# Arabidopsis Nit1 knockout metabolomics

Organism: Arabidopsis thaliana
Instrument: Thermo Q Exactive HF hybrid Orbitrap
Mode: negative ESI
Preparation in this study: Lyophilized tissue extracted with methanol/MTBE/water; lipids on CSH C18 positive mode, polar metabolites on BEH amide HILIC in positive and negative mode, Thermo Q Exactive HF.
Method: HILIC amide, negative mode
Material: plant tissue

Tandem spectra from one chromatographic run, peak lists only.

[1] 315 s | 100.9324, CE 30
73.0280  0.02 | 80.0308  0.02 | 100.9324  1.00

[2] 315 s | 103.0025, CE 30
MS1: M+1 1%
59.0125  1.00

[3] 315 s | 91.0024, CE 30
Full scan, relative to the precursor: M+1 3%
56.7443  1.00

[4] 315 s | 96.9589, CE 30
79.9561  0.05 | 96.9589  1.00

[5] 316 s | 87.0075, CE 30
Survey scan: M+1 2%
59.3587  0.05 | 87.0076  1.00

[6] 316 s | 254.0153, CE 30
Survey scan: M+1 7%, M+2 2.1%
61.9870  1.00

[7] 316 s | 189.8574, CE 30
61.9871  0.14 | 143.8642  1.00 | 161.8748  0.50 | 189.8576  0.16

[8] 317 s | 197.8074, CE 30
160.8413  0.36 | 162.8383  1.00 | 197.8076  0.95

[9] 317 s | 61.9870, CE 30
61.9870  1.00

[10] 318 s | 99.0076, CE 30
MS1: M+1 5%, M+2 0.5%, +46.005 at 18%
53.0020  0.04 | 71.0126  1.00 | 99.0077  0.11

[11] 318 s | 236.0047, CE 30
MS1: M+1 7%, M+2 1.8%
61.9871  1.00 | 142.9977  0.10

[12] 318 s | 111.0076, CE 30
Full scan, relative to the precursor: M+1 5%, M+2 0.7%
55.0176  0.29 | 83.0126  1.00 | 111.0077  0.20

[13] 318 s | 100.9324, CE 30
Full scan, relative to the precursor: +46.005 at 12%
53.7599  0.02 | 64.4625  0.02 | 65.4199  0.02 | 75.3779  0.02 | 78.5348  0.02 | 78.7033  0.02 | 100.9324  1.00

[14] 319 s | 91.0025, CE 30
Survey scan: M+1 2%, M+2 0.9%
50.5645  0.96 | 61.2454  1.00

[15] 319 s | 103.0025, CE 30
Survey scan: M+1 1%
59.0125  1.00 | 103.0025  0.04

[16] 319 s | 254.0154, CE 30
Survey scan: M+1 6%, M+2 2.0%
61.9870  1.00

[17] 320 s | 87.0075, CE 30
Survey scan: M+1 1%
51.4248  0.05 | 54.8592  0.06 | 72.9920  0.08 | 87.0075  1.00

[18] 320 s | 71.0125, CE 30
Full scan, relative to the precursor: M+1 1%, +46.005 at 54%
53.0019  0.10 | 68.9970  0.04 | 71.0126  1.00

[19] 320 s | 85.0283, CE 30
55.0176  1.00 | 57.2469  0.65 | 85.0280  0.74

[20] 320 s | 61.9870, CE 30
61.9870  1.00

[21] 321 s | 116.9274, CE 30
59.0126  0.01 | 73.0282  0.09 | 85.0391  0.01 | 99.9246  0.19 | 116.9275  1.00

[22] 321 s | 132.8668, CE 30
71.0126  0.02 | 72.9916  0.01 | 115.0025  0.02 | 132.8668  1.00

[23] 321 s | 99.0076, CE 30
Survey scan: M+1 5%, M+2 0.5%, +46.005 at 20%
71.0126  1.00 | 99.0076  0.12

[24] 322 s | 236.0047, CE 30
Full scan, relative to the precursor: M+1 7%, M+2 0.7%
61.9870  1.00 | 142.9977  0.11

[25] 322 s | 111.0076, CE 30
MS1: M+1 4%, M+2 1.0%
55.0176  0.25 | 83.0126  1.00 | 111.0078  0.17

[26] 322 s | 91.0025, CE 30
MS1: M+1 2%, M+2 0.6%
51.0267  0.81 | 51.9257  0.80 | 52.0277  0.99 | 64.9515  0.74 | 68.0577  0.72 | 79.0647  0.83 | 85.8757  1.00

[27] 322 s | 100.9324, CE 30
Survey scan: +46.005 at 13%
54.0546  0.02 | 73.0281  0.03 | 100.9323  1.00

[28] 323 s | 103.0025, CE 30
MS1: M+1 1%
59.0125  1.00 | 103.0028  0.05

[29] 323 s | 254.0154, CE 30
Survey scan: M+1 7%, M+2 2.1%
61.9870  1.00

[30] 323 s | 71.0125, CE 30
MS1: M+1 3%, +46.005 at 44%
53.0020  0.10 | 58.5477  0.01 | 68.9971  0.02 | 71.0126  1.00

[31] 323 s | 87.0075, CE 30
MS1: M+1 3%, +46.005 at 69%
64.8160  0.08 | 69.6792  0.07 | 71.5787  0.07 | 87.0075  1.00

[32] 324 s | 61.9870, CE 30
61.9870  1.00

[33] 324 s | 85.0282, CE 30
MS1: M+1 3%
55.0176  1.00 | 59.3882  0.24 | 77.4907  0.23

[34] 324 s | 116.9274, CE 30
59.0124  0.01 | 73.0283  0.07 | 99.9246  0.16 | 116.9274  1.00

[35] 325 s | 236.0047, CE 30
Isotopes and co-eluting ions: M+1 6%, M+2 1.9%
61.9870  1.00 | 142.9976  0.11

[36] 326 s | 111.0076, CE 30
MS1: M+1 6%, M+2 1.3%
55.0176  0.24 | 83.0126  1.00 | 111.0076  0.19

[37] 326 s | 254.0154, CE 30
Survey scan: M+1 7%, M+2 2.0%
61.9870  1.00

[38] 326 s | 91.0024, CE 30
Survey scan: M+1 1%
55.1073  0.92 | 62.4294  0.93 | 79.6571  1.00

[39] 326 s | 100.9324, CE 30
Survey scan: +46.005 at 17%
64.0857  0.02 | 73.0279  0.02 | 100.9324  1.00

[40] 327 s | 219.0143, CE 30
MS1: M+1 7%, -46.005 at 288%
57.0332  0.27 | 71.0124  0.48 | 83.0125  0.23 | 85.0282  0.21 | 99.0076  1.00 | 111.0074  0.53 | 112.9866  0.20 | 129.0186  0.83 | 163.0249  0.51 | 219.0164  0.87

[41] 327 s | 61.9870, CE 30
61.9870  1.00

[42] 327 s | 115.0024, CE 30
63.0586  0.05 | 64.0780  0.05 | 71.0125  1.00 | 115.0026  0.07

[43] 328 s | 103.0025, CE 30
59.0125  1.00 | 66.5030  0.05 | 75.9189  0.06

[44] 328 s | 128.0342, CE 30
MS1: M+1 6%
82.0285  0.01 | 128.0343  1.00

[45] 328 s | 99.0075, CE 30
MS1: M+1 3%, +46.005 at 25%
71.0126  1.00 | 99.0074  0.12

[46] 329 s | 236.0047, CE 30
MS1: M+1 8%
61.9870  1.00 | 142.9976  0.12

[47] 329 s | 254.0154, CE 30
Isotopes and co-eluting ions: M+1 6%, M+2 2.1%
61.9870  1.00

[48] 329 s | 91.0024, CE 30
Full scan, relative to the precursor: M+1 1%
55.9386  0.86 | 59.2959  0.94 | 60.7295  1.00 | 67.5053  0.92 | 80.5408  0.94 | 82.1417  1.00 | 84.4334  0.88 | 84.9333  0.97

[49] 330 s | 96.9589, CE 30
79.9561  0.06 | 96.9589  1.00

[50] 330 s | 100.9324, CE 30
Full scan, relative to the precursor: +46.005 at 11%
59.9909  0.02 | 87.5667  0.02 | 96.8208  0.02 | 100.9324  1.00

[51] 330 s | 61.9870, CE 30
61.9870  1.00

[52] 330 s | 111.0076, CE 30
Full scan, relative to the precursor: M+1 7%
55.0177  0.23 | 83.0127  1.00 | 111.0077  0.19

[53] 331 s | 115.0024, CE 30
50.4248  0.06 | 63.4996  0.07 | 64.2004  0.06 | 70.6089  0.06 | 71.0127  1.00 | 76.5848  0.07 | 101.9534  0.07

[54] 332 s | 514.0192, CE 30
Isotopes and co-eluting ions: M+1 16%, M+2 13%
96.9592  0.48 | 98.9744  0.09 | 156.8092  0.07 | 192.0517  0.79 | 241.0029  0.28 | 258.2133  0.08 | 259.0125  0.31 | 351.1609  0.07 | 368.1007  0.07 | 434.0618  1.00

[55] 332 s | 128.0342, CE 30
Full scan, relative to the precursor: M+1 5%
82.0289  0.02 | 128.0343  1.00

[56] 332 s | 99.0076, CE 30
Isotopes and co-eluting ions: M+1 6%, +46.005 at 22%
53.0021  0.03 | 71.0126  1.00 | 99.0076  0.10

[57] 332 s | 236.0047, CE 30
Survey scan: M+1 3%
61.9871  1.00 | 142.9975  0.11

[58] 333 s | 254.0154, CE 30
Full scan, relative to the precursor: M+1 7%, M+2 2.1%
61.9871  1.00

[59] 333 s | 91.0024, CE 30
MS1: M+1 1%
57.0338  0.86 | 58.1437  1.00 | 64.9671  0.90 | 86.1411  0.98

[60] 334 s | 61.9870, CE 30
61.9870  1.00

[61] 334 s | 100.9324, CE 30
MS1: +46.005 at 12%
52.0400  0.02 | 73.0282  0.03 | 100.9324  1.00

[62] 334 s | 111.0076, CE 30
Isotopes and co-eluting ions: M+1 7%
55.0177  0.23 | 83.0127  1.00 | 111.0080  0.24

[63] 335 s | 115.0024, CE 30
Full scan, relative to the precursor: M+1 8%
50.2430  0.07 | 59.3242  0.08 | 71.0127  1.00 | 81.6999  0.09 | 110.4853  0.08

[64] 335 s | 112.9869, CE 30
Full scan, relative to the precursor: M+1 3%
50.5581  0.87 | 55.3393  0.80 | 61.5268  0.94 | 81.4005  0.82 | 87.4781  0.93 | 100.5983  0.90 | 102.5836  1.00 | 112.9864  0.82

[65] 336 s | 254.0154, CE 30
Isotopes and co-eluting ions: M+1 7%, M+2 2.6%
61.9870  1.00

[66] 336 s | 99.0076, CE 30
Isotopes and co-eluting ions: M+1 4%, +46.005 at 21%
53.0022  0.03 | 71.0126  1.00 | 99.0077  0.10

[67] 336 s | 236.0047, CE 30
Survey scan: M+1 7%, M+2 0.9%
61.9870  1.00 | 142.9976  0.10

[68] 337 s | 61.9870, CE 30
61.9870  1.00

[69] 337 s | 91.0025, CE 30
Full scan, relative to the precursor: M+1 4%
54.3291  1.00

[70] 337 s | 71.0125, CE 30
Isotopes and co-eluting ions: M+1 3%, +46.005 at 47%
53.0020  0.10 | 58.8876  0.02 | 68.9969  0.03 | 71.0126  1.00

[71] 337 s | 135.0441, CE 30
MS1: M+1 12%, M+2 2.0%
91.0542  0.20 | 135.0444  1.00

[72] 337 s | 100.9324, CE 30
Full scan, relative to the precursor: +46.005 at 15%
59.0877  0.02 | 95.0263  0.02 | 100.9324  1.00

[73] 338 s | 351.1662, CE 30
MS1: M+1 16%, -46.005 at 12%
52.0859  0.44 | 61.5299  0.42 | 63.7181  0.42 | 162.5004  0.45 | 189.0666  1.00 | 193.7838  0.45

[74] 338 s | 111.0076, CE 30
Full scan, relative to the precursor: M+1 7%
55.0176  0.27 | 64.9084  0.03 | 83.0126  1.00 | 111.0078  0.21

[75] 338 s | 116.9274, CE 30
73.0282  0.05 | 78.0413  0.01 | 90.9940  0.01 | 99.9247  0.17 | 116.9275  1.00

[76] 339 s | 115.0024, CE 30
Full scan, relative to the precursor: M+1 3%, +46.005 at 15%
57.9402  0.18 | 71.0125  1.00 | 82.8801  0.18 | 93.1028  0.21

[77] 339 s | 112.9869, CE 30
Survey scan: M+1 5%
50.2139  0.26 | 68.9944  1.00 | 95.0392  0.23 | 98.2974  0.23

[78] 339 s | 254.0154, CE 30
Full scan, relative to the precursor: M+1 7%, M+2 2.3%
61.9870  1.00

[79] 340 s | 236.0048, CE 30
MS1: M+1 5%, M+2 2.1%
61.9870  1.00 | 142.9977  0.10

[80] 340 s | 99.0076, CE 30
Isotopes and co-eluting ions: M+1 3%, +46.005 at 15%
71.0126  1.00 | 99.0074  0.14

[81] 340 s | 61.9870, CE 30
61.9870  1.00

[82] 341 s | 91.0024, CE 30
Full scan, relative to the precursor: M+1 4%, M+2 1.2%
56.8696  0.88 | 59.5634  0.87 | 83.0269  1.00 | 84.2648  0.99

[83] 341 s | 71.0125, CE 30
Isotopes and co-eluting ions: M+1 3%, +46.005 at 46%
53.0019  0.10 | 62.6960  0.02 | 67.1914  0.01 | 68.9967  0.02 | 71.0126  1.00

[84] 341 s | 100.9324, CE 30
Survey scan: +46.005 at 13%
53.5566  0.02 | 67.1463  0.02 | 73.3947  0.02 | 100.9324  1.00

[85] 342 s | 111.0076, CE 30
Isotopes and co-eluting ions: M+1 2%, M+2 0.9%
55.0176  0.27 | 83.0126  1.00 | 111.0074  0.17

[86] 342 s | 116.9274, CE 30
73.0282  0.06 | 99.9247  0.15 | 116.9274  1.00

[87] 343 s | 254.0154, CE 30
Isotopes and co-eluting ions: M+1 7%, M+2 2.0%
61.9871  1.00

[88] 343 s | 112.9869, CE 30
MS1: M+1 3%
51.6457  0.58 | 68.9944  1.00 | 73.1898  0.53 | 81.3172  0.68 | 102.2290  0.57 | 110.3746  0.60

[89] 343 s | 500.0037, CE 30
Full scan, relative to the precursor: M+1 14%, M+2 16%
96.9589  0.39 | 125.8719  0.05 | 160.8414  0.06 | 168.8909  0.09 | 178.0359  0.62 | 241.0024  0.35 | 259.0132  0.34 | 274.9902  0.05 | 420.0468  1.00 | 463.9372  0.09

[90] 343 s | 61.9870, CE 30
61.9870  1.00

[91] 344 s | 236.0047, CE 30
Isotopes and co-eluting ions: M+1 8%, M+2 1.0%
61.9871  1.00 | 142.9976  0.11

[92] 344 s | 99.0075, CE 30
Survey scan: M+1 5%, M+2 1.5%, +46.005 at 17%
71.0125  1.00 | 85.0650  0.03 | 99.0075  0.14

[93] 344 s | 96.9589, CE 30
79.9561  0.06 | 96.9589  1.00

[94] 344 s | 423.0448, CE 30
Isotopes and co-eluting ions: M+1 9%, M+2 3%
74.9897  0.30 | 75.9932  0.05 | 76.9855  0.13 | 79.9561  0.13 | 95.9511  0.39 | 96.9589  1.00 | 97.9469  0.18 | 98.9548  0.46 | 98.9630  0.08 | 423.0464  0.73

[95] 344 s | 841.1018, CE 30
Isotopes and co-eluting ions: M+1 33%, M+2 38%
74.9898  0.06 | 95.9511  0.08 | 96.9589  0.31 | 178.0359  0.16 | 241.0024  0.05 | 259.0132  0.06 | 420.0466  1.00

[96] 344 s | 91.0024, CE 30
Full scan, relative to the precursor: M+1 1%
59.4520  0.95 | 68.3324  1.00

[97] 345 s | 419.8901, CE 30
74.9897  0.33 | 79.9561  0.11 | 95.9511  0.37 | 96.9589  1.00 | 178.0359  0.06 | 259.0134  0.05

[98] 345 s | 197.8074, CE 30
61.9869  0.03 | 160.8413  0.31 | 162.8383  0.78 | 197.8075  1.00

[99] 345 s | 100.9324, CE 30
56.8624  0.02 | 82.7802  0.01 | 100.9324  1.00

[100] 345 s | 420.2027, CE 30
74.9897  0.33 | 79.9561  0.11 | 95.9511  0.36 | 96.9589  1.00 | 178.0359  0.07 | 241.0026  0.03 | 259.0132  0.06

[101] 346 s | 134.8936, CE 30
67.9854  0.01 | 91.8667  0.01 | 99.9248  0.01 | 134.8937  1.00

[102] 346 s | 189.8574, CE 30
61.9871  0.17 | 143.8642  1.00 | 161.8750  0.48 | 189.8575  0.14

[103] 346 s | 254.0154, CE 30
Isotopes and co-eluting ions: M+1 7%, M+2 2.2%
61.9870  1.00

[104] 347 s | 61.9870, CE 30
61.9870  1.00

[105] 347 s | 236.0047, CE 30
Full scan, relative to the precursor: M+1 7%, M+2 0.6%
61.9870  1.00 | 142.9976  0.10

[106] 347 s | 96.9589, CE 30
78.9579  0.01 | 79.9559  0.05 | 96.9589  1.00

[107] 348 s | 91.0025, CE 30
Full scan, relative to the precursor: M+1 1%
50.3372  0.93 | 77.4760  1.00

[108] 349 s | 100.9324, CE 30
55.9055  0.02 | 100.9324  1.00

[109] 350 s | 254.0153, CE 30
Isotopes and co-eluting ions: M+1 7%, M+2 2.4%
61.9871  1.00

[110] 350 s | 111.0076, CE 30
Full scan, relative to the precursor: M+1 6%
55.0177  0.23 | 71.0023  0.03 | 83.0126  1.00 | 111.0078  0.18

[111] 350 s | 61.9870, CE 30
61.9870  1.00

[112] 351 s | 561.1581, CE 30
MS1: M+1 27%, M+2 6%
61.9870  1.00

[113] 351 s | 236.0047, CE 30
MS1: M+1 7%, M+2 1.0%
61.9871  1.00 | 142.9977  0.11

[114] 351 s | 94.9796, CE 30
76.9687  0.02 | 79.9561  0.61 | 94.9797  1.00

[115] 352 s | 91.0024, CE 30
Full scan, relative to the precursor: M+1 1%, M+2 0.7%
60.3613  1.00 | 69.7209  0.83

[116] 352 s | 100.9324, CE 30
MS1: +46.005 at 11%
58.0239  0.02 | 95.8918  0.02 | 100.9324  1.00

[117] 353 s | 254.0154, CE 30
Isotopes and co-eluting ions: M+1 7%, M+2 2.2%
61.9871  1.00

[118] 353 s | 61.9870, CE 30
61.9870  1.00
